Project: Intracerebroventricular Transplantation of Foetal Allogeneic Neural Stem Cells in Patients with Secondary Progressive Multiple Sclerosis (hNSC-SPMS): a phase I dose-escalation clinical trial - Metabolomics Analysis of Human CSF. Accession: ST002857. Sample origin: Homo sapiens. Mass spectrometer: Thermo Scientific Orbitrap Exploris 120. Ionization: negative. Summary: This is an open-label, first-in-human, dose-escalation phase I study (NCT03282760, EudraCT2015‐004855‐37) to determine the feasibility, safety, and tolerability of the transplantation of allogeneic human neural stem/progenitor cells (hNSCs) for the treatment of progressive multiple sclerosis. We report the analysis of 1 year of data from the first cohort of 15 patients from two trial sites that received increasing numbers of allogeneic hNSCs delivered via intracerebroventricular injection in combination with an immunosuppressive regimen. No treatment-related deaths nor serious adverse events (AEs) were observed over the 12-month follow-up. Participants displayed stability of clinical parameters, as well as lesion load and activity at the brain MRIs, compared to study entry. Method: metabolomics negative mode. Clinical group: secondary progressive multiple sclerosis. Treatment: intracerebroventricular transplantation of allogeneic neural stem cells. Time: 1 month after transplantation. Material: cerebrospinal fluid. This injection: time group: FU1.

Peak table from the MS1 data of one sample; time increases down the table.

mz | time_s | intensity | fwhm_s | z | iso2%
893.156 | 225 | 5.6e5 | 4 | - | -
894.157 | 225 | 5.5e5 | 3 | 1 | 49
857.093 | 225 | 5.1e5 | 2 | 1 | 85
804.107 | 225 | 4.8e5 | 2 | 1 | 47
803.107 | 225 | 4.4e5 | 2 | - | -
160.937 | 225 | 2.4e5 | 2 | - | -
731.067 | 225 | 2.3e5 | 3 | 1 | -
930.134 | 225 | 1.2e5 | 1 | - | -
952.235 | 225 | 1.2e5 | 2 | - | -
611.329 | 225 | 1.0e5 | 2 | - | -
835.133 | 225 | 1.0e5 | 2 | - | -
449.043 | 225 | 9.0e4 | 2 | - | -
817.158 | 225 | 7.8e4 | 3 | - | -
216.854 | 225 | 1.1e6 | 4 | - | -
87.009 | 225 | 5.5e5 | 8 | - | -
248.080 | 225 | 3.4e5 | 5 | 2 | -
403.307 | 225 | 2.9e5 | 6 | 1 | -
285.083 | 225 | 2.8e5 | 6 | - | -
617.482 | 225 | 2.8e5 | 2 | - | -
587.339 | 225 | 1.5e5 | 2 | - | -
161.100 | 225 | 8.9e4 | 2 | - | -
547.422 | 225 | 8.9e4 | 3 | - | -
171.066 | 225 | 8.6e4 | 3 | - | -
779.116 | 225 | 8.4e4 | 2 | - | -
461.348 | 225 | 6.6e4 | 2 | - | -
123.902 | 225 | 1.1e6 | 6 | - | -
507.122 | 225 | 7.3e5 | 5 | 1 | 20
174.887 | 225 | 2.5e5 | 3 | - | -
581.140 | 225 | 2.4e5 | 3 | 1 | -
343.171 | 225 | 2.4e5 | 3 | - | -
446.084 | 225 | 2.0e5 | 6 | - | -
468.290 | 225 | 2.0e5 | 8 | - | -
159.066 | 225 | 1.9e5 | 3 | - | -
225.008 | 225 | 1.8e5 | 2 | - | -
447.082 | 225 | 1.8e5 | 3 | - | -
374.045 | 225 | 1.7e5 | 7 | - | -
207.106 | 225 | 1.5e5 | 2 | - | -
669.299 | 225 | 1.0e5 | 2 | - | -
231.087 | 225 | 9.2e4 | 3 | - | -
805.158 | 225 | 6.5e4 | 2 | - | -
417.341 | 225 | 5.9e5 | 2 | 1 | -
701.594 | 225 | 3.9e5 | 2 | - | -
425.185 | 225 | 3.1e5 | 3 | - | -
256.846 | 225 | 3.1e5 | 4 | - | -
329.288 | 225 | 3.1e5 | 2 | - | -
237.098 | 225 | 2.2e5 | 2 | - | -
535.098 | 225 | 2.0e5 | 2 | - | -
241.074 | 225 | 1.9e5 | 2 | - | -
516.391 | 225 | 1.9e5 | 2 | - | -
453.271 | 225 | 1.7e5 | 2 | - | -
241.217 | 225 | 1.6e5 | 16 | - | -
306.197 | 225 | 1.5e5 | 2 | - | -
519.104 | 225 | 1.4e5 | 4 | - | -
269.249 | 225 | 1.3e5 | 2 | - | -
536.099 | 225 | 1.3e5 | 2 | - | -
579.357 | 225 | 1.2e5 | 2 | - | -
163.040 | 225 | 1.2e5 | 2 | - | -
94.925 | 225 | 1.2e5 | 4 | - | -
687.579 | 225 | 1.2e5 | 3 | - | -
215.093 | 225 | 1.1e5 | 1 | - | -
465.307 | 225 | 9.8e4 | 4 | - | -
140.986 | 225 | 9.6e4 | 3 | - | -
163.061 | 225 | 9.2e4 | 2 | - | -
449.061 | 225 | 8.6e4 | 2 | - | -
156.001 | 225 | 8.6e4 | 2 | - | -
257.846 | 225 | 8.4e4 | 2 | - | -
443.142 | 225 | 8.4e4 | 2 | - | -
391.297 | 225 | 7.2e4 | 10 | - | -
128.035 | 226 | 1.1e6 | 1 | - | -
519.391 | 226 | 9.6e5 | 3 | 1 | -
645.130 | 226 | 6.4e5 | 3 | - | -
473.385 | 226 | 6.0e5 | 2 | 1 | -
685.115 | 226 | 4.3e5 | 2 | 1 | 45
253.217 | 226 | 3.3e5 | 2 | - | -
129.056 | 226 | 3.2e5 | 4 | - | -
449.295 | 226 | 2.8e5 | 2 | - | -
281.249 | 226 | 2.6e5 | 3 | - | -
94.981 | 226 | 2.6e5 | 2 | - | -
820.607 | 226 | 2.2e5 | 3 | 1 | -
607.202 | 226 | 1.6e5 | 2 | - | -
648.128 | 226 | 1.5e5 | 2 | - | -
131.035 | 226 | 1.5e5 | 3 | - | -
372.294 | 226 | 1.3e5 | 3 | - | -
617.231 | 226 | 1.3e5 | 2 | - | -
743.194 | 226 | 1.0e5 | 4 | - | -
371.120 | 226 | 1.0e5 | 3 | - | -
102.020 | 226 | 9.3e4 | 2 | - | -
729.178 | 226 | 8.5e4 | 4 | - | -
821.567 | 226 | 8.5e4 | 1 | - | -
341.109 | 226 | 8.3e4 | 1 | - | -
524.134 | 226 | 8.0e4 | 13 | - | -
685.170 | 226 | 6.9e4 | 4 | - | -
155.002 | 226 | 1.4e6 | 2 | - | -
521.137 | 226 | 1.1e6 | 24 | 1 | -
103.040 | 226 | 1.1e6 | 2 | - | -
593.122 | 226 | 6.8e5 | 8 | 1 | 26
103.004 | 226 | 3.3e5 | 2 | - | -
172.958 | 226 | 2.9e5 | 2 | - | -
117.019 | 226 | 2.3e5 | 3 | - | -
136.863 | 226 | 2.0e5 | 2 | - | -
232.925 | 226 | 2.0e5 | 2 | - | -
121.030 | 226 | 1.9e5 | 2 | - | -
170.007 | 226 | 1.8e5 | 2 | - | -
721.093 | 226 | 1.7e5 | 2 | 1 | 75
185.043 | 226 | 1.5e5 | 2 | - | -
116.035 | 226 | 1.5e5 | 1 | - | -
902.522 | 226 | 1.4e5 | 3 | - | -
75.009 | 226 | 1.3e5 | 4 | - | -
198.932 | 226 | 1.1e5 | 2 | - | -
74.991 | 226 | 1.1e5 | 2 | - | -
631.247 | 226 | 7.4e4 | 2 | - | -
201.906 | 226 | 7.3e4 | 3 | - | -
401.130 | 226 | 6.8e4 | 1 | - | -
844.607 | 226 | 7.9e5 | 2 | 1 | -
445.085 | 226 | 6.2e5 | 8 | - | -
669.175 | 226 | 4.5e5 | 2 | 1 | 30
846.623 | 226 | 4.3e5 | 2 | 1 | -
830.592 | 226 | 2.8e5 | 2 | 1 | -
179.035 | 226 | 2.4e5 | 2 | - | -
116.972 | 226 | 2.4e5 | 24 | - | -
147.947 | 226 | 2.3e5 | 9 | - | -
92.928 | 226 | 1.9e5 | 4 | - | -
871.691 | 226 | 1.9e5 | 2 | 1 | -
843.660 | 226 | 1.4e5 | 2 | 1 | -
161.914 | 226 | 1.4e5 | 3 | - | -
832.607 | 226 | 1.3e5 | 2 | - | -
403.325 | 226 | 1.3e5 | 3 | - | -
870.623 | 226 | 1.2e5 | 2 | - | -
536.381 | 226 | 9.5e4 | 3 | - | -
671.118 | 226 | 8.2e4 | 2 | - | -
805.616 | 226 | 7.6e4 | 2 | - | -
135.045 | 226 | 7.0e4 | 2 | - | -
185.082 | 226 | 6.8e4 | 4 | - | -
351.203 | 226 | 5.0e5 | 4 | - | -
655.159 | 226 | 4.3e5 | 3 | 1 | 29
160.936 | 226 | 3.7e5 | 2 | - | -
221.801 | 226 | 2.4e5 | 2 | - | -
869.675 | 226 | 2.1e5 | 2 | - | -
820.563 | 226 | 1.3e5 | 3 | - | -
535.135 | 226 | 8.4e4 | 5 | - | -
176.884 | 226 | 8.4e4 | 2 | - | -
103.957 | 226 | 7.5e4 | 8 | - | -
153.869 | 226 | 6.8e4 | 2 | - | -
167.837 | 227 | 2.7e5 | 1 | - | -
223.798 | 227 | 2.5e5 | 2 | - | -
173.082 | 227 | 2.2e5 | 2 | - | -
169.834 | 227 | 1.9e5 | 2 | - | -
212.835 | 227 | 1.6e5 | 5 | - | -
225.796 | 227 | 1.2e5 | 2 | - | -
187.098 | 227 | 2.2e5 | 3 | - | -
145.051 | 227 | 1.8e5 | 3 | - | -
208.935 | 227 | 1.6e5 | 2 | - | -
214.833 | 227 | 1.4e5 | 5 | - | -
224.803 | 227 | 7.6e4 | 2 | - | -
210.931 | 227 | 7.4e4 | 2 | - | -
100.934 | 227 | 1.3e5 | 6 | - | -
653.144 | 227 | 7.5e4 | 5 | - | -
245.845 | 227 | 6.9e4 | 2 | - | -
201.026 | 228 | 1.1e6 | 2 | 1 | 16
234.976 | 228 | 6.2e5 | 2 | 1 | 36
217.003 | 228 | 4.4e5 | 1 | - | -
235.974 | 228 | 3.6e5 | 2 | - | -
146.966 | 228 | 2.6e5 | 1 | - | -
523.133 | 228 | 2.6e5 | 15 | - | -
187.010 | 228 | 2.5e5 | 1 | - | -
174.002 | 228 | 1.5e5 | 1 | - | -
134.047 | 228 | 1.4e5 | 11 | - | -
202.987 | 228 | 1.0e5 | 1 | - | -
124.002 | 228 | 7.0e4 | 1 | - | -
156.991 | 228 | 3.5e5 | 2 | - | -
223.021 | 228 | 2.5e5 | 1 | - | -
115.040 | 228 | 2.0e5 | 14 | - | -
119.947 | 228 | 1.4e5 | 3 | - | -
202.026 | 228 | 1.3e5 | 2 | - | -
305.023 | 228 | 1.1e5 | 3 | - | -
291.007 | 228 | 1.1e5 | 1 | - | -
171.028 | 228 | 9.4e4 | 3 | - | -
209.004 | 228 | 9.2e4 | 2 | - | -
142.975 | 228 | 8.3e4 | 2 | - | -
196.902 | 228 | 1.3e6 | 1 | - | -
272.883 | 228 | 4.0e5 | 1 | - | -
149.061 | 228 | 2.4e5 | 1 | - | -
157.087 | 228 | 2.2e5 | 4 | - | -
269.212 | 228 | 2.0e5 | 5 | 1 | -
143.071 | 228 | 1.3e5 | 6 | - | -
297.244 | 228 | 9.9e4 | 8 | - | -
118.924 | 228 | 7.2e5 | 1 | - | -
171.103 | 228 | 3.2e5 | 5 | 1 | -
185.118 | 228 | 1.5e5 | 4 | - | -
242.176 | 228 | 1.3e5 | 2 | - | -
223.082 | 228 | 9.8e4 | 27 | - | -
174.954 | 228 | 7.6e4 | 2 | - | -
103.004 | 229 | 1.2e6 | 2 | - | -
277.874 | 229 | 6.3e5 | 2 | - | -
278.870 | 229 | 4.0e5 | 1 | 1 | -
180.941 | 229 | 3.0e5 | 2 | - | -
167.038 | 229 | 2.9e5 | 9 | - | -
176.949 | 229 | 2.6e5 | 2 | - | -
122.970 | 229 | 2.5e5 | 1 | - | -
201.893 | 229 | 2.3e5 | 1 | - | -
156.997 | 229 | 1.8e5 | 2 | - | -
213.150 | 229 | 1.5e5 | 1 | - | -
158.993 | 229 | 1.4e5 | 2 | - | -
436.820 | 229 | 1.3e5 | 1 | - | -
311.169 | 229 | 1.3e5 | 2 | - | -
161.914 | 229 | 1.1e5 | 1 | - | -
240.908 | 229 | 1.1e5 | 2 | - | -
416.815 | 229 | 1.0e5 | 1 | - | -
100.968 | 229 | 8.5e4 | 1 | - | -
358.844 | 229 | 7.7e4 | 1 | - | -
136.892 | 229 | 1.2e6 | 5 | - | -
96.960 | 229 | 1.2e6 | 2 | - | -
98.972 | 229 | 9.5e5 | 2 | - | -
178.945 | 229 | 5.1e5 | 2 | - | -
135.895 | 229 | 4.1e5 | 3 | - | -
354.852 | 229 | 2.5e5 | 2 | 1 | 62
96.976 | 229 | 1.9e5 | 2 | - | -
132.900 | 229 | 1.8e5 | 6 | - | -
137.892 | 229 | 1.7e5 | 3 | - | -
122.072 | 229 | 1.2e5 | 3 | - | -
143.108 | 229 | 9.8e4 | 7 | - | -
216.909 | 229 | 9.0e4 | 1 | - | -
238.892 | 229 | 8.4e4 | 2 | - | -
244.939 | 229 | 8.4e4 | 2 | - | -
318.885 | 229 | 7.4e4 | 2 | - | -
258.918 | 229 | 7.1e4 | 2 | - | -
227.165 | 229 | 7.1e4 | 2 | - | -
260.873 | 229 | 7.0e4 | 2 | - | -
372.862 | 229 | 6.9e4 | 1 | - | -
320.880 | 229 | 6.6e4 | 1 | - | -
199.134 | 229 | 6.6e4 | 4 | - | -
236.916 | 229 | 2.7e5 | 2 | - | -
238.912 | 229 | 2.2e5 | 2 | - | -
338.795 | 229 | 1.4e5 | 3 | - | -
337.796 | 229 | 1.3e5 | 3 | - | -
290.903 | 229 | 1.3e5 | 2 | - | -
316.890 | 229 | 1.2e5 | 2 | - | -
292.900 | 229 | 8.9e4 | 2 | - | -
336.796 | 229 | 7.6e4 | 2 | - | -
256.922 | 229 | 7.1e4 | 2 | - | -
173.009 | 229 | 6.7e4 | 2 | - | -
325.184 | 229 | 6.6e4 | 2 | - | -
257.176 | 229 | 5.0e5 | 1 | 1 | -
157.123 | 229 | 4.2e5 | 2 | 1 | -
88.988 | 229 | 3.3e5 | 4 | - | -
352.856 | 229 | 2.0e5 | 3 | 1 | -
340.796 | 229 | 1.9e5 | 3 | 1 | 39
334.797 | 229 | 1.1e5 | 3 | - | -
339.796 | 229 | 8.6e4 | 3 | - | -
241.181 | 229 | 6.7e4 | 2 | - | -
361.260 | 229 | 6.5e4 | 6 | - | -
236.870 | 230 | 1.1e5 | 6 | - | -
161.894 | 230 | 9.0e4 | 5 | - | -
255.197 | 230 | 6.9e4 | 1 | - | -
171.139 | 230 | 4.6e5 | 2 | 1 | -
238.870 | 230 | 2.2e5 | 5 | - | -
237.871 | 230 | 2.1e5 | 4 | 1 | 55
242.873 | 230 | 1.5e5 | 4 | - | -
271.228 | 230 | 1.1e5 | 2 | - | -
164.896 | 230 | 1.0e5 | 4 | - | -
158.893 | 230 | 8.8e4 | 4 | - | -
240.871 | 230 | 3.3e5 | 5 | - | -
234.872 | 230 | 2.1e5 | 4 | - | -
156.895 | 230 | 1.3e5 | 5 | - | -
149.945 | 230 | 1.1e5 | 9 | - | -
203.869 | 230 | 7.1e4 | 5 | - | -
116.934 | 231 | 2.6e5 | 8 | - | -
205.867 | 231 | 7.3e4 | 4 | - | -
155.002 | 231 | 6.5e5 | 16 | 1 | -
114.936 | 231 | 6.1e5 | 6 | - | -
130.931 | 231 | 3.6e5 | 6 | - | -
118.927 | 231 | 2.2e5 | 15 | - | -
132.929 | 231 | 1.7e5 | 7 | - | -
185.155 | 231 | 1.2e5 | 6 | - | -
339.003 | 231 | 1.2e5 | 9 | - | -
172.958 | 231 | 2.3e5 | 13 | - | -
273.883 | 231 | 1.2e5 | 11 | - | -
94.981 | 232 | 3.6e5 | 3 | - | -
199.170 | 232 | 1.9e5 | 2 | 1 | -
204.971 | 232 | 1.1e5 | 2 | - | -
176.895 | 232 | 8.9e4 | 15 | - | -
93.021 | 232 | 1.3e5 | 11 | - | -
78.959 | 232 | 7.7e4 | 4 | - | -
195.906 | 233 | 7.8e5 | 13 | - | -
272.883 | 233 | 5.9e5 | 10 | - | -
192.911 | 233 | 3.0e5 | 4 | - | -
213.186 | 233 | 1.1e5 | 5 | - | -
383.190 | 233 | 3.2e5 | 3 | 1 | -
225.186 | 233 | 1.1e5 | 2 | - | -
329.270 | 233 | 1.1e5 | 3 | 1 | -
379.252 | 233 | 7.4e4 | 3 | - | -
196.904 | 234 | 7.5e4 | 6 | - | -
196.910 | 234 | 9.3e4 | 10 | - | -
192.911 | 234 | 2.7e5 | 9 | - | -
227.202 | 235 | 2.4e5 | 16 | - | -
389.077 | 236 | 8.9e4 | 36 | 1 | -
96.970 | 237 | 3.3e5 | 22 | - | -
78.959 | 238 | 8.8e4 | 8 | - | -
196.895 | 238 | 7.1e4 | 11 | - | -
236.878 | 238 | 6.8e4 | 14 | - | -
161.100 | 239 | 1.4e5 | 15 | - | -
217.854 | 241 | 1.3e5 | 11 | - | -
191.020 | 241 | 3.6e5 | 15 | - | -
149.010 | 241 | 2.0e5 | 28 | - | -
216.854 | 242 | 5.3e5 | 11 | - | -
294.831 | 242 | 1.9e5 | 9 | - | -
256.846 | 242 | 2.5e5 | 16 | - | -
78.959 | 243 | 7.1e4 | 11 | - | -
286.974 | 250 | 1.4e5 | 7 | - | -
328.984 | 250 | 7.9e4 | 6 | - | -
182.989 | 250 | 7.1e4 | 8 | - | -
116.972 | 250 | 2.0e5 | 26 | - | -
310.935 | 250 | 8.8e4 | 8 | - | -
176.984 | 250 | 7.8e4 | 16 | - | -
368.977 | 250 | 6.6e4 | 5 | - | -
142.020 | 251 | 1.3e5 | 11 | - | -
270.942 | 251 | 1.2e5 | 11 | - | -
392.938 | 251 | 6.7e4 | 6 | - | -
204.971 | 251 | 2.6e5 | 9 | - | -
246.981 | 251 | 2.0e5 | 13 | 1 | -
352.945 | 251 | 9.9e4 | 8 | - | -
228.932 | 251 | 7.9e4 | 8 | - | -
181.009 | 251 | 2.0e5 | 10 | - | -
100.986 | 251 | 1.1e5 | 16 | - | -
162.960 | 251 | 7.8e4 | 9 | - | -
93.021 | 252 | 1.3e5 | 19 | - | -
106.041 | 252 | 1.1e5 | 23 | - | -
93.021 | 255 | 1.1e5 | 2 | - | -
124.040 | 259 | 6.5e4 | 35 | - | -
93.021 | 260 | 1.2e5 | 4 | - | -
93.021 | 261 | 1.0e5 | 1 | - | -
109.041 | 261 | 9.5e4 | 47 | - | -
93.021 | 263 | 1.2e5 | 3 | - | -
93.021 | 268 | 1.1e5 | 2 | - | -
93.021 | 269 | 1.2e5 | 1 | - | -
93.021 | 270 | 1.2e5 | 2 | - | -
98.025 | 271 | 1.5e5 | 22 | - | -
93.021 | 274 | 1.2e5 | 2 | - | -
75.009 | 276 | 1.5e5 | 15 | - | -
116.972 | 277 | 1.1e5 | 4 | - | -
116.972 | 279 | 1.2e5 | 3 | - | -
93.021 | 281 | 1.2e5 | 8 | - | -
93.021 | 287 | 1.2e5 | 4 | - | -
93.021 | 289 | 1.1e5 | 3 | - | -
124.040 | 289 | 6.5e4 | 21 | - | -
115.051 | 295 | 1.1e5 | 42 | - | -
93.021 | 296 | 1.1e5 | 4 | - | -
96.970 | 296 | 1.3e5 | 2 | - | -
93.021 | 298 | 1.1e5 | 2 | - | -
